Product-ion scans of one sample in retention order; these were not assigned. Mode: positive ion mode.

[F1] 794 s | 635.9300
90.063 (8), 102.068 (10), 113.059 (3), 117.091 (6), 121.065 (16), 122.068 (4), 124.080 (4), 131.070 (12), 133.086 (100), 134.089 (17), 147.080 (6), 165.091 (12), 166.093 (5), 175.096 (8), 177.112 (31), 178.116 (9), 191.106 (4), 209.119 (6), 232.775 (3), 247.206 (17), 248.209 (10), 291.232 (27), 292.235 (17)

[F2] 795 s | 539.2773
211.047 (5), 229.100 (5), 269.322 (8), 283.296 (4), 293.269 (29), 311.293 (54), 367.427 (7), 385.344 (100), 465.301 (5), 481.418 (4), 491.128 (4), 506.327 (3), 521.360 (48), 522.256 (11), 530.842 (8), 533.389 (4)

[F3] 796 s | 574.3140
389.427 (100), 481.150 (51), 481.934 (8), 556.437 (15)

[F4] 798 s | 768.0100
90.063 (8), 102.068 (8), 113.059 (5), 117.091 (7), 121.065 (27), 122.068 (4), 124.081 (5), 131.070 (10), 133.086 (100), 134.089 (16), 135.081 (5), 147.080 (17), 148.084 (4), 149.096 (7), 163.112 (4), 165.091 (17), 175.096 (5), 177.112 (21), 247.206 (34), 248.209 (16), 291.232 (20), 292.235 (12)

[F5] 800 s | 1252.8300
90.063 (16), 91.054 (4), 113.060 (6), 115.075 (4), 117.091 (11), 119.085 (3), 121.065 (21), 122.068 (5), 131.070 (13), 133.086 (100), 134.089 (20), 135.081 (5), 147.081 (18), 149.096 (11), 163.112 (5), 165.091 (10), 175.097 (8), 177.112 (18), 193.123 (3), 247.206 (53), 248.209 (26), 249.213 (6), 261.221 (3), 273.219 (5), 291.232 (38), 292.235 (21), 293.238 (5), 1233.599 (7)

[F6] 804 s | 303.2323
183.182 (4), 187.184 (6), 197.214 (3), 201.223 (13), 215.235 (6), 219.238 (4), 233.242 (6), 243.298 (5), 247.246 (5), 257.303 (8), 267.313 (27), 285.343 (100)

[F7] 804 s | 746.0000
90.063 (10), 102.068 (6), 113.060 (4), 117.091 (7), 121.065 (13), 122.069 (4), 124.081 (5), 131.070 (16), 133.086 (100), 134.089 (14), 147.081 (10), 149.097 (4), 165.091 (10), 166.095 (4), 175.096 (11), 177.112 (33), 178.116 (6), 191.105 (4), 247.206 (18), 248.209 (11), 273.223 (5), 291.232 (24), 292.235 (14), 303.231 (4)

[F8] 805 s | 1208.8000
90.063 (16), 113.060 (5), 115.076 (3), 117.091 (10), 119.049 (3), 121.065 (20), 122.068 (4), 131.070 (17), 132.073 (4), 133.086 (100), 134.089 (17), 135.081 (4), 147.080 (15), 148.085 (6), 149.096 (12), 163.112 (7), 165.091 (7), 175.097 (6), 177.112 (16), 191.106 (4), 193.122 (3), 247.205 (47), 248.209 (26), 249.214 (4), 273.221 (4), 291.232 (43), 292.235 (29), 293.238 (6)

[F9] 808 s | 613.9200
90.063 (9), 102.068 (7), 117.091 (5), 121.065 (15), 122.068 (6), 131.070 (9), 133.086 (100), 134.089 (19), 147.080 (6), 165.091 (13), 166.095 (3), 175.096 (7), 177.112 (27), 178.116 (6), 199.126 (4), 209.117 (3), 219.123 (3), 221.139 (8), 247.205 (15), 248.209 (10), 273.217 (3), 291.232 (20), 292.235 (14), 293.237 (4)

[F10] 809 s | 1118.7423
113.060 (4), 117.091 (8), 121.065 (20), 131.071 (13), 133.086 (100), 135.081 (4), 147.080 (17), 149.096 (6), 163.112 (7), 165.091 (7), 167.108 (4), 175.097 (7), 177.112 (14), 191.106 (4), 247.206 (73), 273.222 (8), 291.232 (61)

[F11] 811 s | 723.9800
90.063 (10), 102.068 (8), 117.091 (8), 121.065 (17), 124.081 (6), 131.071 (12), 133.086 (100), 134.089 (13), 135.082 (3), 147.080 (9), 149.096 (4), 165.091 (14), 175.097 (9), 177.112 (28), 178.115 (7), 199.125 (3), 209.117 (4), 221.139 (5), 247.206 (21), 248.209 (10), 273.221 (3), 291.232 (26), 292.236 (14)

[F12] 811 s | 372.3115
85.091 (16), 211.253 (11), 313.352 (100), 354.439 (4)

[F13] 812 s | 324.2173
203.202 (3), 279.191 (100), 288.318 (4), 296.249 (5), 306.353 (36), 307.300 (17)

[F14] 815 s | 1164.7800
90.063 (12), 91.054 (3), 113.059 (5), 117.091 (11), 121.065 (16), 122.068 (5), 131.070 (14), 133.086 (100), 134.089 (14), 135.080 (4), 147.081 (17), 148.084 (5), 149.096 (13), 163.112 (4), 165.091 (9), 175.097 (5), 177.112 (13), 178.116 (5), 193.124 (4), 247.206 (49), 248.209 (28), 249.213 (5), 261.225 (4), 273.223 (5), 274.226 (5), 291.232 (36), 292.235 (24), 293.240 (5)

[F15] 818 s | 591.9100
90.063 (9), 102.068 (9), 117.092 (3), 121.065 (19), 122.068 (4), 124.080 (5), 131.071 (11), 133.086 (100), 134.089 (14), 147.081 (7), 165.091 (16), 166.095 (4), 175.097 (7), 177.112 (27), 178.115 (6), 179.122 (3), 209.117 (6), 222.142 (4), 247.205 (19), 248.208 (9), 289.255 (4), 291.232 (20), 292.236 (14), 587.110 (3)

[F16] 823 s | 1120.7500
90.063 (19), 115.075 (4), 117.091 (8), 119.048 (3), 121.065 (20), 131.070 (14), 133.086 (100), 134.089 (18), 135.080 (5), 147.080 (21), 148.084 (4), 149.096 (6), 163.112 (5), 165.091 (9), 173.098 (4), 175.096 (7), 177.112 (17), 191.106 (4), 212.127 (4), 247.206 (57), 248.209 (28), 249.214 (5), 275.112 (4), 291.232 (40), 292.236 (23), 293.238 (6), 390.375 (4), 1044.595 (4)

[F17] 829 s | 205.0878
121.067 (12), 131.088 (8), 145.125 (5), 149.036 (100), 149.874 (4), 159.142 (5), 163.144 (10), 164.079 (13), 177.182 (13), 187.122 (39)

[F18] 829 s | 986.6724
117.091 (8), 121.065 (18), 131.070 (14), 132.048 (8), 133.086 (100), 135.081 (5), 147.081 (19), 149.096 (8), 163.112 (7), 165.091 (14), 175.097 (8), 177.112 (19), 184.073 (35), 191.107 (5), 193.122 (5), 209.117 (4), 247.206 (69), 273.221 (7), 289.253 (4), 291.232 (67)

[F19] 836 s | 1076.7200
90.063 (13), 117.091 (8), 121.065 (17), 122.068 (4), 131.070 (12), 133.086 (100), 134.089 (20), 135.081 (5), 147.080 (15), 148.084 (5), 149.096 (10), 150.100 (3), 163.112 (5), 165.091 (10), 166.094 (5), 175.096 (8), 177.112 (14), 178.116 (5), 191.106 (3), 193.122 (4), 247.206 (46), 248.209 (30), 249.212 (6), 273.221 (4), 274.225 (3), 291.232 (38), 292.235 (27), 293.238 (7)

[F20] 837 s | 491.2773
229.171 (3), 337.288 (40), 417.384 (14), 431.393 (7), 432.364 (29), 433.403 (3), 435.298 (7), 473.355 (100), 474.406 (6)

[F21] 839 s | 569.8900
90.063 (12), 102.068 (10), 115.075 (3), 121.065 (31), 122.068 (6), 124.080 (4), 131.070 (13), 132.074 (4), 133.086 (100), 134.089 (20), 147.080 (10), 165.091 (21), 166.094 (7), 175.097 (10), 177.112 (34), 178.115 (12), 199.122 (4), 207.998 (9), 209.117 (7), 221.138 (8), 222.139 (4), 235.130 (4), 247.206 (19), 248.209 (12), 274.224 (4), 291.232 (26), 292.236 (19), 293.240 (5)

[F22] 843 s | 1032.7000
90.063 (13), 117.091 (6), 121.065 (15), 122.068 (5), 131.070 (12), 133.086 (100), 134.089 (17), 135.081 (4), 135.090 (4), 147.080 (12), 148.083 (6), 149.096 (8), 163.112 (4), 165.091 (7), 175.096 (6), 177.112 (16), 178.116 (5), 191.106 (4), 193.123 (4), 247.206 (43), 248.209 (27), 249.212 (7), 273.221 (4), 274.225 (4), 291.232 (34), 292.235 (28), 293.239 (8)

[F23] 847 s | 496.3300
104.107 (5), 184.073 (100), 185.077 (38), 186.078 (30), 478.319 (4), 496.330 (7)

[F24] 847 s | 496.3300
184.127 (74), 185.095 (36), 186.219 (26), 476.458 (4), 478.460 (100), 479.411 (4)

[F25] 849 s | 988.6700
494.449 (24), 495.462 (6), 970.033 (6), 970.885 (100), 971.768 (34)

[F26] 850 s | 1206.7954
91.055 (6), 113.060 (5), 115.076 (4), 117.091 (12), 119.086 (4), 121.065 (23), 131.071 (18), 133.086 (100), 135.081 (11), 147.081 (28), 149.096 (14), 163.112 (10), 165.091 (15), 175.097 (8), 177.112 (16), 191.107 (4), 193.122 (7), 209.118 (4), 247.206 (67), 261.223 (5), 273.222 (7), 289.250 (6), 291.232 (58), 842.545 (3)

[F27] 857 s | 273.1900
149.039 (3), 217.129 (17), 255.218 (100)

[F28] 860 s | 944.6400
90.063 (17), 117.091 (6), 121.065 (18), 122.069 (5), 131.071 (10), 133.086 (100), 134.089 (25), 147.081 (13), 149.096 (6), 165.091 (10), 177.112 (14), 189.100 (4), 247.206 (42), 248.209 (33), 249.210 (8), 273.186 (4), 273.222 (5), 277.226 (3), 282.353 (4), 291.232 (37), 292.235 (31), 293.236 (11), 366.319 (4), 444.227 (4), 485.742 (4), 664.805 (4), 866.669 (3), 942.397 (4)

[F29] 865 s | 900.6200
90.063 (12), 117.091 (5), 121.065 (17), 122.068 (5), 131.070 (14), 132.074 (3), 133.086 (100), 134.089 (25), 135.090 (5), 147.081 (14), 148.084 (5), 149.096 (8), 163.112 (5), 165.091 (11), 166.094 (4), 175.097 (6), 177.112 (17), 178.115 (6), 184.073 (5), 191.106 (4), 247.206 (41), 248.209 (32), 249.212 (8), 273.222 (5), 274.226 (4), 291.232 (36), 292.236 (35), 293.239 (14)

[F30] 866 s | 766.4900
90.019 (8), 102.068 (5), 103.039 (3), 113.060 (3), 117.091 (10), 121.065 (26), 124.081 (3), 131.070 (11), 132.048 (4), 133.086 (100), 135.081 (5), 147.080 (18), 149.096 (8), 163.112 (5), 165.091 (19), 175.097 (6), 177.112 (23), 191.106 (4), 193.122 (5), 209.117 (6), 221.138 (4), 247.206 (61), 273.222 (6), 289.253 (4), 291.232 (61)

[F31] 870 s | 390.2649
172.109 (15), 219.151 (22), 292.229 (100)

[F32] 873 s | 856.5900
90.063 (22), 91.054 (4), 91.064 (5), 117.091 (6), 121.065 (34), 122.068 (11), 131.071 (9), 133.086 (100), 134.089 (23), 135.081 (11), 136.084 (6), 147.080 (24), 148.084 (11), 149.096 (13), 150.100 (4), 163.112 (15), 164.115 (6), 165.091 (12), 166.094 (5), 177.112 (10), 177.127 (5), 184.073 (12), 247.206 (73), 248.209 (49), 249.212 (15), 291.232 (33), 292.235 (29), 293.238 (11)

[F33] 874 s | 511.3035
184.018 (8), 185.235 (7), 227.146 (5), 327.002 (6), 329.863 (5), 337.272 (5), 339.282 (57), 341.423 (24), 379.412 (6), 385.371 (15), 395.252 (7), 413.245 (5), 419.323 (6), 439.105 (13), 444.387 (44), 445.152 (16), 449.863 (6), 451.335 (16), 453.425 (30), 466.346 (6), 467.550 (6), 475.561 (20), 479.341 (16), 493.373 (100), 494.425 (15), 499.716 (18), 503.074 (61), 505.331 (68)

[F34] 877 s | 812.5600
90.063 (13), 117.091 (6), 121.065 (16), 122.068 (5), 131.070 (12), 132.074 (4), 133.086 (100), 134.089 (26), 135.090 (6), 147.080 (12), 148.084 (5), 149.096 (6), 163.111 (4), 165.091 (12), 166.094 (6), 175.096 (7), 177.112 (17), 178.115 (5), 184.073 (7), 209.117 (4), 247.206 (36), 248.209 (28), 249.212 (10), 273.221 (4), 274.225 (4), 291.232 (38), 292.235 (35), 293.239 (17)

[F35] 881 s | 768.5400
90.019 (27), 90.063 (16), 103.075 (6), 117.091 (21), 121.065 (24), 122.068 (8), 131.070 (15), 133.086 (100), 134.089 (21), 147.081 (15), 149.096 (8), 163.112 (6), 165.091 (17), 166.094 (7), 175.097 (8), 177.112 (22), 178.115 (7), 184.073 (8), 191.106 (4), 209.117 (6), 247.206 (45), 248.209 (29), 249.213 (8), 273.221 (5), 274.224 (4), 291.232 (47), 292.236 (33), 293.238 (14)

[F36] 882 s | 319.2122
135.151 (4), 137.097 (22), 149.094 (11), 151.157 (4), 165.159 (5), 179.100 (14), 197.140 (75), 207.097 (19), 249.156 (3), 259.132 (4), 261.250 (6), 263.157 (100), 273.241 (5), 301.237 (62), 302.322 (4)

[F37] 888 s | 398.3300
157.019 (6), 219.214 (12), 227.107 (5), 237.269 (22), 241.220 (7), 255.224 (16), 269.285 (12), 283.224 (10), 285.316 (4), 297.304 (4), 305.104 (32), 305.786 (6), 339.311 (100), 340.332 (5), 380.384 (14), 381.360 (7), 389.391 (4)

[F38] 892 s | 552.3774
184.091 (8), 201.243 (3), 239.283 (10), 282.057 (6), 314.353 (3), 367.444 (12), 411.386 (11), 459.668 (4), 489.500 (4), 492.365 (19), 493.410 (25), 494.455 (100), 496.498 (7), 499.816 (10), 507.609 (5), 520.495 (8), 534.449 (33), 535.482 (16), 543.839 (5), 546.397 (9)

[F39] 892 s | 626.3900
184.030 (7), 338.237 (4), 356.173 (100), 441.399 (22), 485.295 (8), 495.480 (11), 525.942 (3), 567.461 (4), 568.453 (14), 582.504 (5), 594.488 (14), 608.513 (13), 609.400 (23), 617.661 (90), 618.616 (10)

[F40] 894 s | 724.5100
90.019 (26), 90.063 (10), 117.091 (16), 121.065 (16), 131.070 (22), 133.086 (100), 134.089 (24), 147.080 (10), 148.085 (5), 161.117 (5), 165.091 (16), 166.094 (6), 175.096 (11), 177.112 (31), 178.116 (9), 179.119 (4), 184.074 (7), 209.117 (6), 210.120 (5), 222.096 (7), 247.206 (23), 248.209 (18), 249.213 (7), 273.221 (7), 291.232 (41), 292.235 (36), 293.238 (18), 707.488 (6)

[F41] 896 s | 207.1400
71.089 (5), 91.099 (9), 123.130 (16), 129.130 (11), 131.115 (4), 133.023 (9), 147.191 (9), 151.122 (64), 161.124 (21), 163.125 (56), 165.148 (32), 166.086 (18), 179.165 (31), 189.135 (100), 189.960 (3)

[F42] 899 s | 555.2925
95.085 (17), 101.956 (12), 102.067 (19), 133.086 (100), 155.010 (74), 177.112 (26), 191.055 (11), 198.974 (95), 265.212 (12), 286.053 (13), 313.274 (41), 321.731 (11), 414.294 (87), 463.221 (40), 535.198 (11)

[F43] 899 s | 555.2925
313.391 (26), 414.427 (5), 488.538 (11), 537.447 (100), 546.298 (6), 549.214 (4)

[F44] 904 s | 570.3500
104.107 (4), 184.073 (100), 185.077 (35), 186.078 (21), 227.200 (10), 570.345 (3)

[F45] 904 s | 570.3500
184.116 (86), 185.106 (30), 186.109 (14), 227.252 (8), 550.524 (4), 551.492 (72), 552.474 (100), 553.511 (43)

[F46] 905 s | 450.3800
145.072 (12), 217.088 (5), 289.200 (21), 314.293 (15), 361.234 (5), 387.004 (5), 432.773 (13), 433.386 (100)

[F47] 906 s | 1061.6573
104.107 (17), 184.073 (100), 476.314 (4), 494.324 (19), 568.339 (4)

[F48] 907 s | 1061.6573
476.405 (12), 494.384 (76), 508.408 (7), 550.434 (10), 568.429 (100), 582.413 (7), 671.536 (40), 677.474 (5)

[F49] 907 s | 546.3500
184.105 (71), 185.127 (26), 186.113 (17), 208.026 (7), 441.356 (4), 459.364 (4), 527.466 (21), 528.449 (100), 529.427 (4), 537.974 (17)

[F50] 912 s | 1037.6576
104.107 (19), 184.074 (100), 476.314 (4), 494.325 (22), 544.341 (5)

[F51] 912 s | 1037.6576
476.422 (13), 494.432 (83), 508.470 (8), 526.406 (10), 544.420 (100), 558.423 (6), 647.521 (40), 677.453 (6)

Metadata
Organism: Mus musculus; MERS coronavirus
Mass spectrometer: LTQ Orbitrap Velos
Run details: strain: C57BL/6J-hDPP4; material: lung; dose: 5x10^4 pfu; method: lipidomics LC-MS/MS positive mode, LTQ Orbitrap Velos, HSS T3; time: day 2; treatment: icMERS-CoV MA1 infection, 5x10^4 pfu
Study: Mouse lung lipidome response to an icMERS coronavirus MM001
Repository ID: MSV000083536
